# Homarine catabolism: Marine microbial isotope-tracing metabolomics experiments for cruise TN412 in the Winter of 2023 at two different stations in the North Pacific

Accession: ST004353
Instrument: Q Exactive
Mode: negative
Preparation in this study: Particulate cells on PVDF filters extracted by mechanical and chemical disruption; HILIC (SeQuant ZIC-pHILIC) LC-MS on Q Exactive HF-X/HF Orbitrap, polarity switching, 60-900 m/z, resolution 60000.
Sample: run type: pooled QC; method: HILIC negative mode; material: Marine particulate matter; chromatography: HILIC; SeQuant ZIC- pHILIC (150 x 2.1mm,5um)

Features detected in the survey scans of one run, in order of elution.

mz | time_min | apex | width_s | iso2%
93.033 | 7.99 | 2.2e5 | 59 | -
266.011 | 7.99 | 2.6e4 | 10 | -
61.004 | 8.00 | 6.2e4 | 37 | -
144.975 | 8.00 | 3.6e4 | 19 | -
100.985 | 8.04 | 1.6e5 | 56 | -
156.942 | 8.04 | 3.6e4 | 5 | -
560.876 | 8.04 | 3.2e4 | 6 | -
169.098 | 8.05 | 2.5e5 | 126 | -
163.061 | 8.05 | 4.1e4 | 24 | -
250.037 | 8.07 | 3.9e4 | 47 | -
199.170 | 8.07 | 3.1e4 | 18 | -
116.071 | 8.08 | 1.0e5 | 13 | -
141.000 | 8.08 | 9.1e4 | 5 | -
182.931 | 8.08 | 3.9e4 | 34 | -
115.003 | 8.08 | 3.9e4 | 75 | -
61.037 | 8.08 | 3.4e4 | 8 | -
112.998 | 8.10 | 8.8e4 | 15 | -
154.087 | 8.10 | 4.6e4 | 8 | -
93.020 | 8.10 | 4.6e4 | 7 | -
161.045 | 8.10 | 4.4e4 | 34 | -
87.008 | 8.10 | 4.0e4 | 51 | -
188.092 | 8.10 | 3.3e4 | 11 | -
221.155 | 8.10 | 3.3e4 | 33 | -
178.072 | 8.11 | 1.1e5 | 15 | -
72.008 | 8.11 | 5.7e4 | 20 | -
68.024 | 8.11 | 5.0e4 | 6 | -
212.018 | 8.11 | 4.5e4 | 38 | -
117.018 | 8.11 | 3.4e4 | 19 | -
166.957 | 8.11 | 3.1e4 | 7 | -
127.947 | 8.11 | 2.6e4 | 8 | -
184.007 | 8.13 | 5.8e4 | 14 | -
164.035 | 8.13 | 5.3e4 | 5 | -
226.938 | 8.13 | 3.0e4 | 12 | -
238.128 | 8.14 | 3.4e4 | 49 | -
72.992 | 8.16 | 4.7e4 | 13 | -
95.024 | 8.16 | 3.4e4 | 8 | -
130.086 | 8.17 | 8.8e4 | 10 | -
61.027 | 8.17 | 6.7e4 | 52 | -
76.990 | 8.17 | 3.3e4 | 6 | -
114.935 | 8.19 | 6.5e4 | 8 | -
